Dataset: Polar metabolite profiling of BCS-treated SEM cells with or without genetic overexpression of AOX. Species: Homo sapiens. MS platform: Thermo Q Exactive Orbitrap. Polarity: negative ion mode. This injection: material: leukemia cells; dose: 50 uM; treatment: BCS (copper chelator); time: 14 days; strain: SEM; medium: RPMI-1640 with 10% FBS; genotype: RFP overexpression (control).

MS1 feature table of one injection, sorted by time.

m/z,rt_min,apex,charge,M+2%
87.996,3.71,3.2e5,-,-
134.007,3.71,2.6e5,-,-
229.969,3.71,2.1e5,-,-
153.988,3.74,1.1e6,-,-
257.871,3.74,9.6e5,-,-
220.179,3.74,4.9e5,-,-
73.029,3.74,4.1e5,-,-
234.985,3.74,4.0e5,-,-
114.968,3.76,1.2e6,-,-
430.929,3.76,1.2e6,-,-
99.009,3.76,9.4e5,-,-
122.007,3.76,8.1e5,-,-
87.996,3.76,7.1e5,-,-
825.912,3.76,6.3e5,-,-
340.953,3.76,6.3e5,-,-
187.960,3.76,6.1e5,-,-
197.480,3.76,4.8e5,-,-
302.966,3.76,4.5e5,-,-
230.946,3.79,1.2e6,-,-
229.954,3.79,5.1e5,-,-
115.040,3.79,4.0e5,-,-
229.016,3.81,4.9e5,-,-
176.984,3.84,4.7e5,-,-
306.842,3.84,4.6e5,-,-
233.977,3.86,5.2e5,-,-
278.983,3.89,6.3e5,-,-
234.969,3.89,5.5e5,-,-
241.974,3.89,5.4e5,-,-
257.865,3.91,1.1e6,-,-
128.964,3.91,1.1e6,-,-
262.976,3.91,8.6e5,-,-
167.988,3.91,7.2e5,-,-
153.007,3.91,7.0e5,-,-
205.974,3.94,1.3e6,-,-
206.990,3.94,9.2e5,-,-
618.957,3.94,8.4e5,-,-
795.939,3.94,7.6e5,-,-
395.050,3.95,1.3e6,-,-
261.958,3.96,8.3e5,-,-
416.946,3.96,4.0e5,-,-
150.990,3.98,8.8e5,-,-
229.998,4.01,7.0e5,-,-
353.974,4.03,8.8e5,-,-
114.968,4.03,8.1e5,-,-
307.015,4.05,6.7e5,-,-
303.957,4.05,4.6e5,-,-
263.973,4.05,2.8e5,-,-
155.976,4.08,1.3e6,-,-
228.008,4.08,1.1e6,-,-
278.983,4.08,8.6e5,-,-
246.985,4.08,7.8e5,-,-
364.992,4.08,5.5e5,-,-
293.967,4.11,1.3e6,-,-
258.026,4.13,1.2e6,-,-
202.987,4.13,1.3e6,-,-
154.995,4.13,1.3e6,-,-
243.985,4.13,1.1e6,-,-
243.989,4.13,6.0e5,-,-
229.016,4.15,1.1e6,-,-
260.969,4.15,7.3e5,-,-
108.003,4.18,1.2e6,-,-
294.960,4.20,8.8e5,-,-
207.982,4.20,1.0e6,-,-
168.045,4.25,1.2e6,-,-
241.974,4.25,1.0e6,-,-
229.998,4.28,1.2e6,-,-
173.007,4.30,1.3e6,-,-
229.016,4.30,1.3e6,-,-
167.005,4.33,1.1e6,-,-
164.017,4.33,1.0e6,-,-
263.973,4.33,7.8e5,-,-
259.096,4.33,7.1e5,-,-
257.937,4.45,1.4e6,-,-
88.106,4.47,1.1e6,-,-
307.128,4.47,1.1e6,-,-
212.017,4.50,1.3e6,-,-
179.995,4.50,1.0e6,-,-
243.985,4.52,1.4e6,-,-
229.998,4.52,1.2e6,-,-
228.008,4.52,1.2e6,-,-
823.915,4.52,1.2e6,-,-
261.218,4.54,6.0e5,-,-
205.982,4.55,1.1e6,-,-
258.026,4.55,1.1e6,-,-
214.995,4.57,1.3e6,-,-
229.016,4.57,1.1e6,-,-
260.013,4.66,8.6e5,-,-
353.975,4.67,1.1e6,-,-
258.026,4.71,1.3e6,-,-
167.988,4.72,1.2e6,-,-
76.748,4.72,8.9e5,-,-
275.013,4.72,8.2e5,-,-
173.006,4.77,1.1e6,-,-
139.029,4.77,1.1e6,-,-
261.218,4.78,7.0e5,-,-
229.016,4.81,1.3e6,-,-
307.015,4.86,1.3e6,-,-
171.996,4.89,1.1e6,-,-
303.957,4.91,7.5e5,-,-
138.968,4.91,1.3e6,-,-
188.984,4.94,1.3e6,-,-
167.988,4.94,1.1e6,-,-
335.016,4.96,1.1e6,-,-
197.006,4.96,8.6e5,-,-
78.905,5.03,1.3e6,-,-
229.016,5.03,1.3e6,-,-
241.974,5.03,1.1e6,-,-
173.007,5.06,1.1e6,-,-
88.218,5.06,9.0e5,-,-
138.968,5.13,1.2e6,-,-
175.486,5.13,1.2e6,-,-
335.016,5.16,1.3e6,-,-
275.013,5.16,8.1e5,-,-
259.949,5.22,5.2e5,-,-
278.983,5.25,1.3e6,-,-
207.982,5.33,1.3e6,-,-
200.013,5.35,1.1e6,-,-
88.218,5.35,9.4e5,-,-
303.957,5.44,7.3e5,-,-
139.029,5.47,1.2e6,-,-
168.045,5.50,1.2e6,-,-
138.943,5.52,1.0e6,-,-
228.997,5.57,1.3e6,-,-
88.218,5.59,9.3e5,-,-
244.007,5.62,7.7e5,-,-
307.015,5.64,1.3e6,-,-
260.013,5.64,8.3e5,-,-
189.979,5.64,1.1e6,-,-
241.974,5.67,1.2e6,-,-
184.022,5.69,1.1e6,-,-
353.975,5.69,7.5e5,-,-
760.969,5.72,1.4e6,-,-
148.994,5.72,1.2e6,-,-
246.985,5.72,1.0e6,-,-
307.126,5.72,6.2e5,-,-
278.983,5.74,9.1e5,-,-
120.999,5.74,1.1e6,-,-
126.986,5.74,1.0e6,-,-
586.992,5.77,8.4e5,-,-
122.025,5.77,6.0e5,-,-
199.018,5.77,5.4e5,-,-
594.978,5.78,7.4e5,-,-
378.969,5.78,5.6e5,-,-
812.923,5.79,9.9e5,-,-
273.999,5.79,8.8e5,-,-
93.034,5.79,4.9e5,-,-
165.019,5.79,3.5e5,-,-
288.917,5.79,3.4e5,-,-
76.970,5.79,2.1e5,-,-
278.011,5.79,1.6e5,-,-
249.150,5.81,2.0e5,-,-
182.999,5.81,1.3e6,-,-
123.015,5.81,1.1e6,-,-
75.009,5.81,7.3e5,-,-
183.987,5.81,5.9e5,-,-
325.184,5.81,5.8e5,-,-
139.005,5.81,5.5e5,-,-
246.024,5.81,5.4e5,-,-
297.047,5.81,5.1e5,-,-
311.169,5.81,4.9e5,-,-
394.745,5.81,4.7e5,-,-
339.200,5.81,4.7e5,-,-
123.009,5.81,3.3e5,-,-
103.040,5.81,2.2e5,-,-
595.982,5.81,2.1e5,-,-
271.035,5.81,1.9e5,-,-
131.035,5.81,1.7e5,-,-
246.005,5.81,1.4e5,-,-
231.011,5.81,1.3e5,-,-
625.951,5.83,3.9e5,-,-
237.124,5.83,2.1e5,-,-
379.978,5.84,1.3e6,-,-
286.919,5.84,6.7e5,-,-
212.002,5.84,2.8e5,-,-
587.995,5.84,2.7e5,-,-
73.029,5.84,2.6e5,-,-
144.030,5.84,2.0e5,-,-
157.123,5.86,1.2e6,-,-
368.010,5.86,4.6e5,-,-
227.202,5.86,4.0e5,-,-
166.054,5.86,3.9e5,-,-
157.087,5.86,3.0e5,-,-
161.036,5.86,2.4e5,-,-
242.176,5.86,2.0e5,-,-
74.991,5.86,1.8e5,-,-
426.937,5.88,4.7e5,-,-
417.949,5.88,7.9e4,-,-
112.988,5.89,4.7e5,-,-
87.045,5.89,4.4e5,-,-
150.002,5.89,2.8e5,-,-
166.015,5.89,1.8e5,-,-
245.040,5.89,9.9e4,-,-
298.048,5.89,6.9e4,-,-
122.007,5.91,2.0e5,-,-
235.170,5.91,1.4e5,-,-
154.981,5.91,1.3e5,-,-
626.954,5.91,8.7e4,-,-
120.999,5.94,6.8e5,-,-
220.179,5.94,3.8e5,-,-
197.977,5.94,2.3e5,-,-
161.009,5.94,2.0e5,-,-
472.943,5.94,1.3e5,-,-
144.111,5.94,1.2e5,-,-
261.061,5.94,1.1e5,-,-
163.061,5.94,9.5e4,-,-
248.973,5.96,4.9e5,-,-
394.761,5.96,3.2e5,-,-
135.971,5.96,1.7e5,-,-
197.979,5.96,1.7e5,-,-
153.947,5.96,8.6e4,-,-
197.914,5.96,8.2e4,-,-
135.045,5.96,7.4e4,-,-
278.983,5.98,8.6e4,-,-
135.986,5.99,1.3e5,-,-
182.989,5.99,1.3e5,-,-
277.975,5.99,1.1e5,-,-
231.012,5.99,7.8e4,-,-
87.009,6.01,5.4e5,-,-
153.992,6.01,2.5e5,-,-
151.040,6.01,2.1e5,-,-
185.155,6.01,1.7e5,-,-
294.179,6.01,1.1e5,-,-
199.134,6.01,9.5e4,-,-
84.443,6.01,8.2e4,-,-
377.054,6.01,8.1e4,-,-
372.956,6.01,7.5e4,-,-
291.159,6.01,7.2e4,-,-
608.975,6.03,1.1e5,-,-
199.170,6.04,6.0e5,-,-
289.037,6.04,5.8e5,-,-
131.091,6.04,4.0e5,-,-
241.217,6.04,1.7e5,-,-
158.127,6.04,1.5e5,-,-
269.248,6.04,1.3e5,-,-
199.097,6.04,1.1e5,-,-
141.019,6.04,1.0e5,-,-
96.009,6.04,8.8e4,-,-
395.187,6.04,8.3e4,-,-
145.014,6.06,1.3e6,-,-
226.996,6.06,2.6e5,-,-
394.999,6.06,2.5e5,-,-
127.004,6.06,1.6e5,-,-
200.010,6.06,1.2e5,-,-
160.061,6.06,1.1e5,-,-
114.019,6.06,1.0e5,-,-
230.018,6.06,9.7e4,-,-
198.060,6.06,9.3e4,-,-
100.004,6.06,8.6e4,-,-
291.007,6.06,5.9e4,-,-
409.043,6.08,8.3e5,-,-
392.036,6.08,3.4e5,1,-
348.996,6.08,2.4e5,-,-
264.160,6.08,1.9e5,-,-
373.022,6.08,1.6e5,-,-
187.097,6.08,1.5e5,-,-
185.082,6.08,1.2e5,-,-
363.175,6.08,1.1e5,-,-
333.019,6.08,9.2e4,-,-
287.922,6.08,8.0e4,-,-
159.066,6.08,7.8e4,-,-
277.975,6.08,6.0e4,-,-
394.923,6.10,2.5e5,-,-
219.015,6.11,2.2e5,-,-
401.057,6.11,1.9e5,-,-
348.029,6.11,1.7e5,-,-
422.003,6.11,1.7e5,-,-
144.002,6.11,1.5e5,-,-
183.103,6.11,1.4e5,-,-
154.014,6.11,1.3e5,-,-
103.040,6.11,1.2e5,-,-
193.024,6.11,1.1e5,-,-
157.051,6.11,1.0e5,-,-
235.035,6.11,7.8e4,-,-
244.007,6.11,5.8e4,-,-
384.050,6.13,1.1e5,-,-
85.029,6.13,1.3e6,1,-
145.014,6.13,1.1e6,-,-
143.108,6.13,1.1e6,-,-
102.020,6.13,8.8e5,-,-
347.026,6.13,8.6e5,-,-
83.014,6.13,5.0e5,-,-
394.986,6.13,3.9e5,-,-
115.003,6.13,2.2e5,-,-
191.039,6.13,2.0e5,-,-
131.023,6.13,1.3e5,-,-
118.014,6.13,1.2e5,-,-
177.092,6.13,1.2e5,-,-
539.010,6.13,1.1e5,-,-
135.045,6.13,9.3e4,-,-
459.905,6.13,7.5e4,-,-
279.233,6.13,7.3e4,-,-
229.959,6.13,6.9e4,-,-
263.040,6.13,6.4e4,-,-
364.052,6.15,2.0e5,-,-
558.024,6.15,5.8e4,-,-
87.009,6.16,7.0e5,-,-
390.036,6.16,6.2e5,-,-
166.054,6.16,2.9e5,-,-
112.012,6.16,1.4e5,-,-
410.046,6.16,1.2e5,-,-
415.009,6.16,1.1e5,-,-
573.031,6.16,1.1e5,-,-
131.035,6.16,9.4e4,-,-
169.016,6.16,8.1e4,-,-
197.912,6.16,8.0e4,-,-
153.946,6.16,7.7e4,-,-
222.982,6.16,7.5e4,-,-
326.188,6.16,6.8e4,-,-
233.016,6.16,6.2e4,-,-
71.014,6.18,3.9e5,-,-
234.033,6.18,3.4e5,-,-
229.977,6.18,2.7e5,-,-
274.997,6.18,2.4e5,-,-
394.760,6.18,1.9e5,-,-
124.988,6.18,1.2e5,-,-
113.991,6.18,1.1e5,-,-
564.021,6.18,1.1e5,-,-
274.893,6.18,9.6e4,-,-
307.047,6.18,8.8e4,-,-
362.811,6.18,8.8e4,-,-
155.071,6.18,8.4e4,-,-
152.035,6.18,8.4e4,-,-
80.891,6.18,7.2e4,-,-
580.999,6.18,5.9e4,-,-
115.076,6.21,8.3e5,-,-
408.046,6.21,2.4e5,-,-
557.023,6.21,2.3e5,-,-
137.036,6.21,1.8e5,-,-
148.033,6.21,1.6e5,-,-
169.087,6.21,1.4e5,-,-
208.986,6.21,1.2e5,-,-
146.017,6.21,8.1e4,-,-
205.160,6.21,7.7e4,-,-
385.979,6.21,7.1e4,-,-
154.048,6.21,6.7e4,-,-
261.980,6.23,2.7e5,-,-
395.167,6.23,2.0e5,-,-
394.749,6.23,1.7e5,-,-
231.990,6.23,1.4e5,-,-
351.979,6.23,1.2e5,-,-
172.025,6.23,9.2e4,-,-
209.002,6.23,8.6e4,-,-
248.002,6.23,8.2e4,-,-
287.922,6.25,6.4e4,-,-
556.024,6.26,7.4e5,-,-
277.018,6.26,4.1e5,-,-
148.043,6.26,1.3e5,-,-
96.009,6.26,1.1e5,-,-
116.983,6.26,9.4e4,-,-
265.148,6.26,9.1e4,-,-
363.178,6.26,6.7e4,-,-
232.007,6.26,6.3e4,-,-
101.061,6.28,3.4e5,-,-
108.003,6.28,2.0e5,-,-
563.007,6.28,1.2e5,-,-
277.943,6.28,1.1e5,-,-
429.051,6.28,9.3e4,-,-
440.970,6.28,8.7e4,-,-
90.750,6.28,7.5e4,-,-
103.004,6.28,6.8e4,-,-
244.007,6.28,6.3e4,-,-
408.058,6.30,1.1e5,-,-
595.978,6.30,8.4e4,-,-
729.997,6.31,3.7e5,-,-
278.012,6.31,2.6e5,-,-
288.041,6.31,1.2e5,-,-
200.174,6.31,1.1e5,-,-
118.030,6.31,1.1e5,-,-
367.991,6.31,1.0e5,-,-
169.000,6.31,9.4e4,-,-
274.890,6.31,9.0e4,-,-
407.028,6.31,6.5e4,-,-
233.017,6.31,5.8e4,-,-
731.004,6.33,1.4e5,-,-
118.041,6.33,1.2e5,-,-
802.933,6.33,1.0e5,-,-
782.950,6.33,9.5e4,-,-
119.035,6.33,7.5e4,-,-
290.012,6.33,7.0e4,-,-
228.993,6.33,6.4e4,-,-
118.014,6.33,6.1e4,-,-
363.039,6.35,1.6e5,-,-
275.044,6.35,1.2e5,-,-
203.082,6.36,5.9e5,-,-
148.044,6.36,3.2e5,-,-
275.029,6.36,2.2e5,-,-
557.023,6.36,2.0e5,-,-
261.010,6.36,1.8e5,-,-
154.981,6.36,1.4e5,-,-
218.023,6.36,1.1e5,-,-
275.136,6.36,9.5e4,-,-
198.061,6.36,8.4e4,-,-
204.012,6.36,6.4e4,-,-
246.019,6.38,3.7e5,-,-
363.030,6.38,1.4e5,-,-
363.054,6.38,6.5e4,-,-
350.004,6.38,2.0e5,-,-
197.996,6.38,1.8e5,-,-
247.011,6.38,1.8e5,-,-
311.995,6.38,6.2e4,-,-
